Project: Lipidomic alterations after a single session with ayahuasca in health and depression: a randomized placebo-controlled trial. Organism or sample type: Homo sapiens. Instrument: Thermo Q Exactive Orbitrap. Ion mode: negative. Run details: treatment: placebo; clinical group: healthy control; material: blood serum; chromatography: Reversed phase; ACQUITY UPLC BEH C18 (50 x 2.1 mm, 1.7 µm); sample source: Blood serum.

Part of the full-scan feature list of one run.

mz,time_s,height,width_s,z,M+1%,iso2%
101.0608,578,1.8e5,48,-,-,-
126.9050,578,1.6e5,28,-,-,-
465.4306,578,1.5e5,36,-,-,-
429.2493,578,1.1e5,12,-,-,-
271.1915,578,1.0e5,4,-,-,-
137.0275,578,4.2e5,30,-,-,-
538.9987,578,4.1e5,21,-,-,-
693.2468,578,2.4e5,4,-,-,-
304.9641,578,1.9e5,23,-,-,-
776.6151,578,1.8e5,9,-,-,-
361.0119,578,1.6e5,21,-,-,-
465.5773,578,1.4e5,6,-,-,-
866.5886,578,1.2e5,14,-,-,-
741.3344,578,1.2e5,12,-,-,-
778.5880,578,1.1e5,6,-,-,-
475.2546,578,1.0e5,28,-,-,-
217.0170,579,1.4e5,13,-,-,-
465.0429,580,1.2e5,13,-,-,-
298.2466,580,1.2e5,4,-,-,-
407.2650,580,1.2e5,17,-,-,-
141.0920,580,1.2e5,29,-,-,-
363.0424,580,1.1e5,17,-,-,-
294.1792,580,9.1e4,9,-,-,-
227.0927,581,1.2e5,4,-,-,-
532.9813,581,1.1e5,8,-,-,-
155.1077,581,1.3e5,28,-,-,-
213.1133,581,9.7e4,8,-,-,-
463.3282,582,1.6e5,13,-,-,-
301.0775,582,1.6e5,17,-,-,-
159.9756,582,1.0e5,13,-,-,-
226.1450,582,8.6e4,14,-,-,-
269.0132,583,1.2e5,21,-,-,-
203.0297,583,2.3e5,58,-,-,-
315.1812,583,1.3e5,15,-,-,-
187.1338,583,1.1e5,7,-,-,-
356.9647,583,1.1e5,8,-,-,-
231.0872,583,1.0e5,9,-,-,-
301.1291,584,1.1e5,6,-,-,-
490.8730,584,9.3e4,6,-,-,-
478.9863,584,8.6e4,4,-,-,-
314.9153,585,1.3e5,5,-,-,-
445.2435,585,1.2e5,9,-,-,-
227.1291,585,1.1e5,14,-,-,-
681.3026,585,1.0e5,9,-,-,-
169.9287,586,4.1e5,81,-,-,-
227.1653,586,1.9e5,28,-,-,-
535.3857,586,1.3e5,14,-,-,-
182.9886,586,1.2e5,8,-,-,-
188.0352,586,9.8e4,7,-,-,-
118.9182,586,9.3e4,7,-,-,-
377.0035,586,1.4e5,4,-,-,-
169.0169,586,1.2e5,42,-,-,-
313.9310,587,2.9e5,61,-,-,-
209.9689,587,1.9e5,34,-,-,-
510.9180,587,1.2e5,8,-,-,-
126.9872,587,1.1e5,10,-,-,-
868.6069,587,1.0e5,3,-,-,-
361.2235,587,9.6e4,7,-,-,-
346.8785,588,2.1e5,24,-,-,-
278.0007,588,1.2e5,23,-,-,-
741.3348,588,1.4e5,4,-,-,-
156.0050,588,1.3e5,12,-,-,-
428.9152,588,1.2e5,22,-,-,-
419.2284,588,8.0e4,9,-,-,-
373.2231,588,7.5e4,9,-,-,-
512.3280,589,1.5e5,10,-,-,-
666.3180,589,1.3e5,16,-,-,-
407.2828,589,1.1e5,7,-,-,-
315.9274,589,1.1e5,15,-,-,-
351.2205,589,9.1e4,4,-,-,-
460.3304,589,9.1e4,5,-,-,-
141.0111,590,2.8e5,35,-,-,-
457.9988,590,1.6e5,10,-,-,-
633.3263,590,1.4e5,12,-,-,-
345.2280,590,1.2e5,15,-,-,-
748.3314,590,1.1e5,7,-,-,-
516.9351,590,1.0e5,7,-,-,-
379.2520,591,2.0e5,10,-,-,-
532.9812,591,1.4e5,4,-,-,-
221.9994,591,1.3e5,16,-,-,-
333.1556,591,1.0e5,7,-,-,-
209.9340,591,1.0e5,4,-,-,-
225.1133,591,1.3e5,12,-,-,-
363.2024,591,1.3e5,17,-,-,-
412.9505,591,1.1e5,9,-,-,-
257.0519,591,1.0e5,6,-,-,-
364.8890,592,1.6e5,25,-,-,-
301.9806,592,1.2e5,15,-,-,-
347.1711,592,1.0e5,9,-,-,-
255.1237,593,1.2e5,7,-,-,-
217.0170,594,1.4e5,5,-,-,-
509.3160,594,1.0e5,6,-,-,-
213.1134,594,9.4e4,9,-,-,-
122.0328,594,1.4e5,14,-,-,-
713.2968,594,1.3e5,7,-,-,-
285.1343,594,1.0e5,11,-,-,-
173.1182,595,1.3e5,21,-,-,-
461.2397,595,1.1e5,12,-,-,-
116.0798,595,1.1e5,11,-,-,-
507.4778,595,1.1e5,4,-,-,-
637.3063,596,1.5e5,20,-,-,-
248.0800,596,1.6e5,26,-,-,-
331.1762,596,1.5e5,31,-,-,-
298.2468,596,1.2e5,9,-,-,-
317.1969,596,1.2e5,20,-,-,-
445.2580,596,9.2e4,7,-,-,-
299.1863,596,9.0e4,7,-,-,-
137.0273,597,3.6e5,4,-,-,-
353.3424,597,2.5e5,48,-,-,-
298.1565,597,2.2e5,26,-,-,-
197.9630,597,1.5e5,36,-,-,-
681.3010,597,1.4e5,3,-,-,-
194.9887,597,1.2e5,11,-,-,-
802.2648,597,1.2e5,8,-,-,-
465.3519,597,1.1e5,8,-,-,-
311.2226,597,9.1e4,5,-,-,-
644.3570,598,1.6e5,8,-,-,-
327.2542,598,1.4e5,5,-,-,-
345.1918,598,1.3e5,7,-,-,-
301.1294,598,1.1e5,3,-,-,-
330.9562,598,1.1e5,6,-,-,-
467.2860,599,1.9e5,12,-,-,-
229.1079,599,1.4e5,9,-,-,-
803.2624,599,1.4e5,4,-,-,-
465.2636,599,1.2e5,7,-,-,-
358.9458,599,9.5e4,6,-,-,-
259.1552,600,1.7e5,56,-,-,-
227.1289,600,1.3e5,10,-,-,-
471.2805,600,9.9e4,5,-,-,-
291.0076,600,9.4e4,8,-,-,-
141.0118,601,2.7e5,43,-,-,-
653.5836,601,2.7e5,13,-,-,-
443.2284,601,1.4e5,4,-,-,-
336.9520,601,1.1e5,10,-,-,-
558.3016,602,1.5e5,15,-,-,-
622.5856,602,1.3e5,4,-,-,-
583.3810,602,4.8e5,12,-,-,-
550.5286,602,1.7e5,35,-,-,-
403.1970,602,1.7e5,16,-,-,-
375.1661,602,1.7e5,28,-,-,-
486.3099,602,1.6e5,18,-,-,-
393.1713,602,1.5e5,7,-,-,-
463.3282,602,1.2e5,10,-,-,-
537.2920,602,1.1e5,7,-,-,-
501.2704,602,1.0e5,9,-,-,-
137.0273,603,3.5e5,8,-,-,-
563.2842,603,2.1e5,17,-,-,-
257.1030,603,2.1e5,66,-,-,-
357.1920,603,2.0e5,18,-,-,-
379.2519,603,1.7e5,6,-,-,-
294.8883,603,1.6e5,7,-,-,-
391.3057,603,1.4e5,7,-,-,-
245.1031,603,1.3e5,30,-,-,-
187.1339,603,1.2e5,6,-,-,-
131.0713,603,1.1e5,19,-,-,-
202.9969,604,2.2e5,37,-,-,-
141.0616,604,1.4e5,35,-,-,-
549.5251,604,4.6e5,32,-,-,-
659.5493,604,1.5e5,10,-,-,-
270.2524,604,1.3e5,4,-,-,-
866.5909,605,1.9e5,22,-,-,-
213.0154,605,1.7e5,12,-,-,-
371.1708,605,1.4e5,33,-,-,-
354.0139,606,1.8e5,12,-,-,-
229.1080,606,1.7e5,4,-,-,-
619.5671,606,1.4e5,19,-,-,-
537.3124,607,2.0e5,10,-,-,-
317.1968,607,2.0e5,7,-,-,-
241.1445,607,1.8e5,16,-,-,-
267.2331,607,1.7e5,16,-,-,-
149.0094,607,1.5e5,38,-,-,-
415.1973,607,1.3e5,4,-,-,-
363.2023,607,1.2e5,7,-,-,-
364.8889,607,2.0e5,7,-,-,-
229.0446,607,1.4e5,29,-,-,-
173.0819,607,1.3e5,12,-,-,-
355.0107,608,4.2e5,32,-,-,-
301.1657,608,2.0e5,27,-,-,-
509.3159,608,1.8e5,11,-,-,-
217.1080,608,1.5e5,17,-,-,-
487.2905,608,1.2e5,6,-,-,-
677.6085,608,1.2e5,9,-,-,-
561.3258,609,3.3e5,15,-,-,-
769.3167,609,2.3e5,6,-,-,-
431.2285,609,2.1e5,43,-,-,-
828.2824,609,1.9e5,9,-,-,-
243.1600,609,1.7e5,21,-,-,-
829.2825,609,1.7e5,4,-,-,-
200.1736,609,1.6e5,27,-,-,-
804.2632,609,1.5e5,5,-,-,-
303.1452,609,1.2e5,11,-,-,-
345.1554,610,2.1e5,34,-,-,-
327.2540,610,2.0e5,15,-,-,-
112.0016,610,1.8e5,28,-,-,-
227.1292,610,1.4e5,4,-,-,-
378.9852,610,1.0e5,6,-,-,-
825.3085,610,2.0e5,7,-,-,-
465.0415,610,1.5e5,11,-,-,-
116.9285,610,1.5e5,4,-,-,-
257.0521,610,1.3e5,9,-,-,-
380.0327,611,4.2e5,77,-,-,-
391.3160,611,1.5e5,4,-,-,-
411.3482,611,1.3e5,6,-,-,-
300.9119,611,1.3e5,7,-,-,-
141.0113,612,3.6e5,14,-,-,-
127.0400,612,1.5e5,4,-,-,-
216.0043,612,1.4e5,6,-,-,-
346.8785,612,1.4e5,11,-,-,-
100.9336,612,2.1e5,22,-,-,-
377.0038,612,1.8e5,15,-,-,-
447.3335,613,4.5e5,24,-,-,-
767.2861,613,2.5e5,16,-,-,-
563.2839,613,2.2e5,6,-,-,-
661.3475,613,2.0e5,9,-,-,-
393.2677,613,2.0e5,15,-,-,-
501.4163,614,3.2e5,3,-,-,-
368.3615,614,2.5e5,9,-,-,-
473.2816,614,1.8e5,6,-,-,-
510.3549,614,3.5e5,23,-,-,-
665.6095,614,2.7e5,6,-,-,-
301.1294,614,1.7e5,4,-,-,-
378.0586,614,1.6e5,14,-,-,-
113.0608,614,1.6e5,9,-,-,-
423.2602,614,1.5e5,9,-,-,-
213.0256,615,3.7e5,110,-,-,-
141.0112,615,3.2e5,9,-,-,-
621.5822,615,2.8e5,22,-,-,-
437.2760,615,2.4e5,22,-,-,-
365.0316,615,2.3e5,17,-,-,-
201.0768,615,1.7e5,46,-,-,-
183.0330,616,3.1e5,37,-,-,-
283.1916,616,2.2e5,17,-,-,-
275.0263,616,1.6e5,9,-,-,-
537.0163,616,1.5e5,12,-,-,-
319.0338,617,2.8e5,22,-,-,-
360.0170,617,2.3e5,9,-,-,-
387.2026,617,2.2e5,28,-,-,-
323.2205,617,2.2e5,9,-,-,-
216.9185,617,2.0e5,22,-,-,-
361.1869,617,1.9e5,14,-,-,-
168.0196,617,1.9e5,37,-,-,-
241.1444,617,1.8e5,6,-,-,-
341.1959,617,2.1e5,11,-,-,-
725.2847,617,2.0e5,6,-,-,-
364.8890,617,1.9e5,7,-,-,-
465.0421,617,1.6e5,4,-,-,-
389.2896,617,1.5e5,5,-,-,-
373.1866,618,2.8e5,24,-,-,-
471.2811,618,2.2e5,15,-,-,-
331.1763,618,1.7e5,12,-,-,-
430.8359,618,1.5e5,4,-,-,-
217.0136,619,4.3e5,26,-,-,-
301.0775,619,1.8e5,30,-,-,-
375.1660,619,1.8e5,9,-,-,-
409.4050,620,3.2e5,31,-,-,-
572.8763,620,2.7e5,12,-,-,-
330.9470,620,2.1e5,4,-,-,-
259.1188,620,1.7e5,35,-,-,-
537.3125,620,3.3e5,9,-,-,-
449.0979,620,2.5e5,21,-,-,-
389.1816,620,2.2e5,26,-,-,-
173.0455,620,1.8e5,6,-,-,-
465.5757,620,1.7e5,6,-,-,-
423.4207,621,4.5e5,19,-,-,-
242.1762,621,2.4e5,26,-,-,-
116.9286,621,2.1e5,7,-,-,-
429.2124,621,1.5e5,4,-,-,-
550.8397,622,4.6e5,12,-,-,-
259.1549,622,1.9e5,9,-,-,-
311.9016,622,5.0e5,31,-,-,-
294.8882,622,4.0e5,36,-,-,-
445.2433,622,2.3e5,29,-,-,-
140.9722,622,2.2e5,19,-,-,-
269.0135,622,2.0e5,6,-,-,-
371.8683,622,1.9e5,8,-,-,-
973.7848,623,3.5e5,4,-,-,-
203.9907,623,3.4e5,37,-,-,-
329.1605,623,3.0e5,24,-,-,-
314.9805,623,2.8e5,37,-,-,-
151.0399,623,2.6e5,37,-,-,-
301.0107,623,2.3e5,14,-,-,-
255.9488,624,4.2e5,28,-,-,-
196.9943,624,3.6e5,46,-,-,-
141.0121,624,3.2e5,8,-,-,-
510.9183,624,3.0e5,17,-,-,-
268.9015,624,2.1e5,27,-,-,-
689.3086,624,2.0e5,9,-,-,-
285.2706,624,1.6e5,10,-,-,-
535.3856,625,4.8e5,24,-,-,-
392.9053,625,4.6e5,30,-,-,-
661.5256,625,2.7e5,18,-,-,-
271.2283,625,2.2e5,11,-,-,-
522.2389,625,2.0e5,8,-,-,-
643.3554,625,4.5e5,29,1,52,-
369.3011,625,2.9e5,11,-,-,-
287.0447,625,2.7e5,23,-,-,-
376.8911,625,2.3e5,9,-,-,-
437.0253,625,2.2e5,32,-,-,-
141.0242,625,1.8e5,17,-,-,-
635.3246,626,4.9e5,13,1,43,-
556.8569,626,3.8e5,30,-,-,-
563.2793,626,3.3e5,23,-,-,-
199.0976,626,3.3e5,27,-,-,-
183.1025,626,2.9e5,19,-,-,-
144.1110,626,2.7e5,31,-,-,-
512.8379,626,2.6e5,8,-,-,-
397.9308,626,1.8e5,7,-,-,-
360.9768,627,4.9e5,34,-,-,-
417.3221,627,3.2e5,10,-,-,-
228.2049,627,2.9e5,13,-,-,-
200.9451,627,2.5e5,21,-,-,-
256.9460,627,4.1e5,38,-,-,-
676.2925,627,3.9e5,40,-,-,-
459.3273,627,2.8e5,19,-,-,-
572.8234,627,2.4e5,13,-,-,-
157.0505,627,2.3e5,19,-,-,-
135.0452,627,2.0e5,4,-,-,-
375.8942,628,4.1e5,20,-,-,-
284.0303,628,3.7e5,83,-,-,-
662.3464,628,2.9e5,10,-,-,-
418.9545,628,2.5e5,19,-,-,-
420.9164,628,2.2e5,5,-,-,-
639.2645,629,4.5e5,23,-,-,-
765.3408,629,4.4e5,17,1,61,-
338.9135,629,3.8e5,28,-,-,-
209.0043,629,3.5e5,45,-,-,-
536.3885,629,3.2e5,11,-,-,-
950.6100,629,2.9e5,28,-,-,-
561.3256,629,2.7e5,8,-,-,-
619.3498,629,2.4e5,9,-,-,-
150.0019,629,2.3e5,8,-,-,-
217.0137,630,4.9e5,7,-,-,-
394.9811,630,4.7e5,40,-,-,-
661.5257,630,3.9e5,7,-,-,-
819.3132,630,3.5e5,8,-,-,-
304.9643,630,3.3e5,35,-,-,-
495.3375,630,3.0e5,7,-,-,-
828.2821,630,2.5e5,9,-,-,-
209.9341,630,2.3e5,15,-,-,-
465.3519,630,2.2e5,13,-,-,-
663.6292,630,4.8e5,10,-,-,-
603.2514,630,4.5e5,26,-,-,-
733.5659,630,4.4e5,12,-,-,-
389.0765,630,4.2e5,28,-,-,-
711.3427,630,4.1e5,8,-,-,-
156.9441,630,4.0e5,25,-,-,-
300.9122,630,2.9e5,8,-,-,-
478.9856,630,2.6e5,27,-,-,-
366.2703,630,2.5e5,14,-,-,-
431.2282,630,2.5e5,11,-,-,-
330.9470,630,2.3e5,15,-,-,-
124.8492,630,1.9e5,6,-,-,-
621.2074,631,3.7e5,16,-,-,-
314.9156,631,3.2e5,43,-,-,-
201.0769,631,3.1e5,9,-,-,-
654.8070,631,2.7e5,6,-,-,-
357.1920,631,2.7e5,8,-,-,-
401.2180,631,2.4e5,12,-,-,-
468.8361,631,2.3e5,6,-,-,-
465.0380,631,2.1e5,17,-,-,-
537.6755,631,1.9e5,9,-,-,-
552.3641,631,1.9e5,7,-,-,-
474.8536,632,5.0e5,28,-,-,-
141.0112,632,4.0e5,11,-,-,-
300.0811,632,3.8e5,21,-,-,-
350.8501,632,3.6e5,37,-,-,-
375.2935,632,3.5e5,28,-,-,-
396.8764,632,3.5e5,28,-,-,-
301.1658,632,3.3e5,3,-,-,-
491.2454,632,3.2e5,34,-,-,-
396.9828,632,3.1e5,48,-,-,-
301.0779,632,2.5e5,6,-,-,-
415.8872,632,2.4e5,19,-,-,-
323.2201,632,2.3e5,3,-,-,-
713.3012,632,2.3e5,5,-,-,-
465.5747,632,2.0e5,11,-,-,-
492.9623,632,3.9e5,56,-,-,-
472.9169,632,3.1e5,44,-,-,-
334.9384,632,2.9e5,28,-,-,-
333.1555,632,2.6e5,13,-,-,-
487.2899,632,2.5e5,15,-,-,-
362.9819,632,2.4e5,9,-,-,-
483.2634,633,4.9e5,41,-,-,-
480.3250,633,4.1e5,18,-,-,-
490.8191,633,1.8e5,8,-,-,-
202.0296,634,3.5e5,7,-,-,-
561.4521,634,3.5e5,10,-,-,-
174.9924,634,3.2e5,32,-,-,-
469.3113,634,2.3e5,36,-,-,-
314.8733,634,2.3e5,13,-,-,-
689.5579,634,4.9e5,25,1,61,-
509.3594,634,4.8e5,6,-,-,-
674.3494,634,4.3e5,29,-,-,-
291.0076,634,4.2e5,55,-,-,-
412.9503,634,4.0e5,49,-,-,-
707.6558,634,3.8e5,7,-,-,-
336.9519,634,3.6e5,41,-,-,-
254.9067,634,3.2e5,6,-,-,-
257.1396,634,3.2e5,14,-,-,-
437.0257,634,3.1e5,7,-,-,-
